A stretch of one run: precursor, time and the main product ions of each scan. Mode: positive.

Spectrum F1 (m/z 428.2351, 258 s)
106.0224:37 107.0895:52 109.1026:45 175.0810:37 183.1042:44 199.0387:40 216.1344:37 223.1669:47 267.1151:38 283.1956:40 307.1534:44 349.2060:100 351.6509:40 377.2373:43 387.2021:44 393.2537:44 416.1508:53 426.2812:66

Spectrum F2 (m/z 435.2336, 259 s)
117.0841:63 139.0806:48 140.0693:49 199.1368:43 209.1225:41 215.1273:58 239.0888:58 292.2255:40 295.1588:57 344.1905:52 347.1880:46 364.2654:42 375.2245:38 381.4343:49 397.2217:41 398.2302:53 433.2212:54 435.2345:100

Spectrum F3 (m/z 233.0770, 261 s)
91.0801:16 119.1387:2 133.9683:12 199.0920:15 215.1623:15 215.2352:7 217.1116:15 233.0785:100

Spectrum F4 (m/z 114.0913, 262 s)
114.0516:28 114.0910:100 114.2088:8

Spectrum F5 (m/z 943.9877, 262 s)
107.0504:44 145.0536:40 153.0548:51 175.1046:38 217.0823:36 225.0775:49 309.1075:41 356.1122:38 357.1371:49 371.1459:51 499.1162:36 577.3441:37 579.2065:42 593.3309:36 646.1284:44 752.3160:44 790.1302:42 943.9956:100

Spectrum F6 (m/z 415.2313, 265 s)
126.1052:34 148.1174:37 167.1086:38 189.1045:36 194.1635:54 197.1080:41 206.0576:38 209.0504:37 213.1114:41 239.1778:47 278.8997:46 286.1572:40 299.1268:38 339.0499:36 361.2475:35 374.1814:41 396.0969:35 415.2309:100

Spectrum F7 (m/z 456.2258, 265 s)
132.9875:76 135.1199:88 140.0668:99 182.1370:81 207.1377:79 212.1575:75 217.1180:85 239.1293:94 242.0889:68 247.1319:66 310.1812:90 319.0883:100 321.1690:66 388.1295:87 420.2566:81 423.2744:74 453.7075:88 454.2708:81

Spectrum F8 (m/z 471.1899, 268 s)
110.0723:41 175.1125:36 181.0842:47 187.1124:39 221.1135:41 225.1281:48 245.0704:68 261.1092:38 263.0789:79 301.0864:61 301.1129:65 335.1991:40 372.2190:43 423.1428:37 435.2695:39 454.2667:39 469.3121:63 471.1940:100

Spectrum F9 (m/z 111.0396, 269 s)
87.0041:43 88.0223:72 91.0289:100 96.0075:64 97.0270:73 99.0136:100 106.0326:31

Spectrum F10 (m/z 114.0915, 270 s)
101.5229:6 114.0907:100

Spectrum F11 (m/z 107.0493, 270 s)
107.0485:100 107.0833:46

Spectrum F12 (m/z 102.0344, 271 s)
80.7799:26 88.0253:87 90.5244:100 97.0290:52

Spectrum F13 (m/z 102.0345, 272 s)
87.1136:41 90.5303:62 97.0309:39 99.5332:100

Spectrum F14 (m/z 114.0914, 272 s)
114.0937:100 114.4916:14

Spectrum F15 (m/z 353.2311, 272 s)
114.0899:43 117.0906:33 145.1255:32 173.1112:22 179.0037:30 193.0793:27 196.1326:25 208.8639:44 212.2330:37 294.1693:30 296.2522:43 311.0435:29 313.1964:29 320.9521:26 330.8786:43 339.2647:100 351.3156:40 353.2308:36

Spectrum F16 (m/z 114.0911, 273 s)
88.1016:17 97.0858:7 114.0929:100

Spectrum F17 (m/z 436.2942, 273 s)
82.9454:75 157.0850:74 229.1490:78 231.1365:62 262.1190:100 263.0726:73 273.1729:71 315.0321:74 321.1979:79 379.0931:73 383.2476:73 384.2585:64 394.0269:62 397.0594:75 417.2670:66 419.2877:63 428.2251:89 433.2338:66

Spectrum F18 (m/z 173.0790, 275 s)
114.0910:55 139.0759:45 155.0658:92 173.0762:100

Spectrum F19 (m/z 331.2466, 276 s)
127.1387:35 140.0622:33 149.0596:100 149.0844:35 150.0617:32 152.1192:28 167.0781:33 241.9498:33 251.1609:28 260.2073:28 277.2190:37 278.9395:27 295.0938:27 295.1909:36 295.2192:43 295.2483:29 296.1992:27 313.1750:29

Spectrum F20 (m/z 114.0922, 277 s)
82.5403:18 114.0912:100

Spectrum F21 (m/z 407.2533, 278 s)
93.0676:19 111.0422:21 121.0405:22 132.0996:23 135.1212:27 185.0758:23 195.0371:20 201.1081:19 206.2032:20 209.0850:22 217.0500:24 220.9273:19 283.1052:23 322.1139:28 373.2284:21 389.2558:27 389.2859:20 407.2536:100

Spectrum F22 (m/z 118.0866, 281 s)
117.7690:18 117.9676:15 118.0860:100

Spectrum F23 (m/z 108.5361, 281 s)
98.5124:100 100.0804:16

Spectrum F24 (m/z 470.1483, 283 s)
85.0295:29 191.1066:25 223.1343:28 233.0839:20 243.0644:22 263.1242:24 303.2084:23 381.0851:30 398.1058:23 401.1858:21 416.2849:22 417.2548:28 418.2625:29 435.2761:48 452.0961:28 453.2466:58 468.2537:39 470.1507:100

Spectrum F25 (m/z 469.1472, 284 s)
99.0425:20 135.0774:23 148.1152:20 189.1276:23 223.1343:23 233.0808:22 267.1542:25 270.1682:23 280.1297:23 366.8844:23 377.2258:21 413.3090:27 423.1882:21 424.7519:32 431.1343:28 435.2824:20 467.2605:30 469.1445:100

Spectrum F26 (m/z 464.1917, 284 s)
132.0563:60 149.0639:100 150.0253:43 150.0716:43 170.1216:56 193.0849:47 203.1376:58 228.1360:43 237.0736:43 245.1424:59 289.1380:52 297.1808:47 362.8972:47 368.2222:44 405.1775:57 421.1622:43 429.2253:43 430.2569:51

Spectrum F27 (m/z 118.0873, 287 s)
118.0563:20 118.0873:100

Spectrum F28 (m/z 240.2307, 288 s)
99.0780:38 107.0873:30 113.0580:27 117.0926:47 193.1730:36 195.1231:36 219.1932:29 223.2113:19 240.2297:100

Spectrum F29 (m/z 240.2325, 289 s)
85.0992:11 95.0283:9 109.1046:11 145.1039:15 149.0213:10 177.0540:12 184.1710:9 195.1176:17 226.1106:3 237.1347:3 238.0110:9 240.2314:100

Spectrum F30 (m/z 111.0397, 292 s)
98.5130:90 99.0164:47 99.5107:29 99.5318:37 99.7441:13 100.0183:33 108.5178:42 108.5378:100

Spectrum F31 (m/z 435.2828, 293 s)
93.0458:20 121.0416:31 125.0893:16 139.0508:71 140.0481:23 212.0881:20 234.0802:16 259.0254:17 262.9370:18 307.0557:17 357.1559:20 364.8916:22 369.2220:20 377.2256:19 415.2792:17 433.1838:19 433.2726:19 435.2834:100

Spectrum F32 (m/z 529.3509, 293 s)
102.0664:29 139.0735:23 162.1354:28 187.1478:28 223.1282:22 233.1171:22 243.1541:20 267.1605:23 324.1830:22 394.9545:19 401.2492:22 411.2662:25 459.2845:19 465.2555:22 474.3384:24 507.5052:27 527.3110:19 529.3480:100

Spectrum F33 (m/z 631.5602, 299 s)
109.0983:12 133.0907:10 155.1078:15 200.2435:12 278.2490:12 280.2608:63 287.8309:11 293.2151:11 298.2719:31 299.1990:11 301.1622:12 316.2841:100 317.2896:34 321.2296:10 349.1426:10 355.1786:10 599.4087:11 613.3059:11

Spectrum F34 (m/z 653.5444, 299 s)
95.0844:9 121.0273:10 125.0915:9 135.1165:10 234.0710:8 250.2511:9 277.1925:9 289.8750:7 296.8448:11 316.2784:7 338.0878:9 338.2646:100 339.2709:38 410.7864:7 413.2035:10 469.2387:7 551.0958:8 585.3243:8

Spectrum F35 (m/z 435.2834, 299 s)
82.0407:10 111.0840:8 114.0940:9 119.0887:9 121.0404:9 139.0502:36 140.0533:10 141.1252:8 147.0162:10 149.1280:11 173.0797:10 233.1595:11 285.1693:10 324.2473:15 346.1995:9 370.0818:10 399.2350:8 435.2845:100

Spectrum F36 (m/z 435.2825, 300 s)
125.0960:21 133.0748:18 139.0494:34 141.1277:14 171.0640:22 173.1190:13 245.1734:20 260.2074:15 280.0331:24 299.9597:13 330.1557:16 382.6545:24 384.2544:15 385.8772:16 417.2709:15 419.1491:16 433.2595:22 435.2858:100

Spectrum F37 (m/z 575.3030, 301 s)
139.0734:55 143.0732:63 183.1364:45 195.0592:46 200.2323:52 227.1238:100 245.1378:64 294.2406:65 333.1676:47 361.0057:51 365.2029:47 387.1925:64 388.1961:50 401.2174:69 402.2173:68 415.2386:54 495.7464:54 540.3359:48

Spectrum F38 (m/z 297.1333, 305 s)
87.0412:31 109.0652:32 114.0877:25 127.1118:36 128.1134:42 133.0660:100 149.1305:32 153.1311:28 225.1461:27 233.2264:33 240.2429:23 257.9036:39 262.9467:21 275.1411:27 277.1364:33 277.1827:24 279.2355:32 282.1361:22

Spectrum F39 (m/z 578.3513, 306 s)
156.1172:35 175.1010:48 189.1140:53 213.1107:43 227.1281:75 231.1251:50 355.2139:42 373.2152:37 373.9047:35 383.2045:58 387.2363:71 401.2236:36 415.2430:59 525.3032:42 543.3140:100 544.3181:70 561.3297:39 562.3296:41

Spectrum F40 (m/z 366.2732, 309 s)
110.0702:100 151.1132:39 156.0775:50 178.8999:42 188.1336:41 214.9873:27 230.1038:45 233.0837:31 234.0894:35 235.0820:36 250.9310:29 293.3582:40 303.1216:32 324.0220:42 336.9156:27 348.2444:29 349.2626:36 366.2708:53

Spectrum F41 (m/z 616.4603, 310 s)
117.0905:100 183.1014:32 217.1203:30 266.1443:32 304.2855:40 305.1898:31 320.1402:39 415.2710:30 498.8984:29 515.3409:28 519.1342:30 526.1694:29 531.3349:31 579.3087:39 581.2338:27 591.8159:47 599.4214:37 616.4666:34

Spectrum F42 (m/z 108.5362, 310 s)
89.5065:46 97.5151:69 98.5142:100

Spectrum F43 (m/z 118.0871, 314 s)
110.1266:35 118.0871:100

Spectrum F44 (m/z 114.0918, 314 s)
82.3851:24 83.2462:21 83.2988:16 84.0480:16 91.5436:41 108.5364:38 114.0929:100

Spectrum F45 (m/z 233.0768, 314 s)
97.9928:34 175.0363:52 198.9910:43 215.0602:30 215.9766:28 216.1052:35 233.0785:100

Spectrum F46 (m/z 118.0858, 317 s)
118.0868:100 118.3155:6

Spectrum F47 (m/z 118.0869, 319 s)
82.0120:20 118.0872:100

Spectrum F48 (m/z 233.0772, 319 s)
105.0360:31 125.1004:47 149.9620:18 187.9592:31 191.9263:25 215.0106:24 215.0835:24 230.7556:4 233.0785:100

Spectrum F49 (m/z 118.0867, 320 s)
96.0113:16 118.0857:100

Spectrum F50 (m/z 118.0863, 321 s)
98.7143:33 118.0853:100

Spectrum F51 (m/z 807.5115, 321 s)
126.0533:4 256.7969:2 268.2631:8 290.2449:10 291.2561:2 308.2513:2 335.3031:18 336.3065:3 337.3353:2 393.3076:100 393.3881:2 394.3106:38 427.2872:2 437.1950:2 608.3535:2

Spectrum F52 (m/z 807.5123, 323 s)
153.0893:31 255.0797:30 268.2633:47 290.2410:26 335.2976:26 371.3032:27 374.7126:30 393.3117:100 394.3154:27 395.2906:34 400.2625:27 410.2834:25 437.2054:29 550.4991:26 567.3144:26 700.1398:27 753.0527:26 754.4390:30

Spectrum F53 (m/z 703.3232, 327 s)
85.0698:26 111.0463:24 229.1338:20 268.2501:21 279.2185:20 300.2890:26 318.2934:21 322.0354:23 323.1559:21 363.1557:100 364.1581:37 365.1651:20 381.1648:61 457.1925:26 584.2332:20 652.3891:20 666.2169:23 701.4101:21

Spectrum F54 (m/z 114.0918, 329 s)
102.0303:23 114.0921:100

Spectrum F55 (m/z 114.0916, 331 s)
114.0915:100 114.5170:20

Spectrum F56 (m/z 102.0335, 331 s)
88.0245:100 97.0289:31

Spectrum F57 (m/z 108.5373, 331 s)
87.0022:50 98.0144:49 98.5115:100

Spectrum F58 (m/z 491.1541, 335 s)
105.0353:25 149.0611:28 149.0845:12 170.1060:14 176.0715:13 199.0219:15 223.0274:16 241.1188:12 270.0538:16 285.0667:20 329.2534:14 334.0956:100 335.1010:21 336.0844:14 379.1936:12 389.0890:22 475.1047:26 476.1083:12

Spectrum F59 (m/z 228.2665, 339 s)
90.9776:11 93.0715:14 97.9908:16 105.0360:18 149.0699:13 160.9656:17 187.9456:9 193.1262:16 225.1282:15 228.2669:100

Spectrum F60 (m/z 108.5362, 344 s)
98.0105:28 98.5129:100

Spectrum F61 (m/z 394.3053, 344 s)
132.0859:42 147.0622:43 157.0651:39 192.0476:45 244.8498:52 249.1739:34 297.2369:48 298.2441:36 307.1395:57 335.2285:32 336.0807:42 337.2662:43 339.1344:51 339.2479:32 343.2691:32 365.2488:42 378.2032:46 394.3110:100

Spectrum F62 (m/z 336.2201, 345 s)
95.0845:53 119.0931:79 154.1266:59 189.2013:35 213.1926:44 225.1133:63 225.1849:60 252.0439:48 254.1882:65 265.0592:53 278.1600:52 281.2453:34 282.2497:48 291.2137:75 299.2598:100 300.8796:32 321.0161:35 336.2251:91

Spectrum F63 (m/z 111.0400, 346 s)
98.5101:100 99.0108:53 99.5139:59 99.5324:98 104.0462:38 108.5364:55

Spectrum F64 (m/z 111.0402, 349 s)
79.0172:42 87.0042:97 88.0222:95 89.0238:84 96.0099:100 97.0279:84 100.0302:76 100.1137:41

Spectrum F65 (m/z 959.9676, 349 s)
177.0779:46 227.1940:49 292.9838:42 293.0995:49 312.6653:56 313.0450:53 340.2408:57 347.1028:57 499.2940:48 527.3196:59 621.1938:55 633.2972:54 662.2056:49 788.3321:53 814.1713:44 816.6463:51 860.3749:46 959.9625:100

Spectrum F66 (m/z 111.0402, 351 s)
88.0232:39 97.0285:100 97.0681:20 99.0168:25

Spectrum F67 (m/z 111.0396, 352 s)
96.0064:85 97.0309:73 99.0227:90 99.0366:100 108.9573:48 111.0401:35

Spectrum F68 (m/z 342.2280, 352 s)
85.1010:47 96.0796:44 99.1137:41 113.1293:41 155.1476:32 159.0319:32 183.2146:47 185.0516:33 240.2275:36 245.2453:33 255.2326:87 262.2766:100 282.2965:39 305.0562:30 318.9181:37 321.1372:49 340.2299:41 340.3252:50

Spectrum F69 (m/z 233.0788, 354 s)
151.1523:36 159.8603:39 197.1166:26 217.1029:38 233.0803:100

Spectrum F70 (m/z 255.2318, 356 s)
91.0536:52 119.0824:65 125.0339:81 151.0108:70 166.1290:79 169.1094:87 193.0077:45 219.1819:38 219.2084:58 237.2208:100 239.1536:64 239.2274:65

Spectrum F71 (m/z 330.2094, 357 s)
91.0518:22 115.1116:14 119.0478:16 143.1020:36 149.0600:100 169.1922:32 191.1783:35 218.9967:4 225.1197:13 231.2305:41 247.1700:30 261.1098:38 268.2703:29 297.2087:31 297.2327:13 311.2263:26 313.1793:12 313.2743:23

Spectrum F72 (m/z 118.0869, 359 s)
106.7731:21 118.0847:100

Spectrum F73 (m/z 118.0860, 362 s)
113.4008:26 118.0872:100

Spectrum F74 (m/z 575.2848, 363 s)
97.1034:18 105.0789:16 133.0656:17 163.1445:16 219.1758:18 245.1298:19 265.1628:21 277.0901:26 296.2391:20 335.1884:18 357.1507:22 400.2545:24 439.2917:17 460.2566:22 483.3040:16 514.1281:16 518.3095:17 575.2850:100

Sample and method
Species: Homo sapiens
Mass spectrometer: maXis
Treatment: common beauty products applied
Material: skin swab, Foot
Time: week 5.5
Method: C18 positive ESI, maXis Q-TOF
Clinical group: healthy
Project: BP-Microbiome Skin samples 12 volunteers
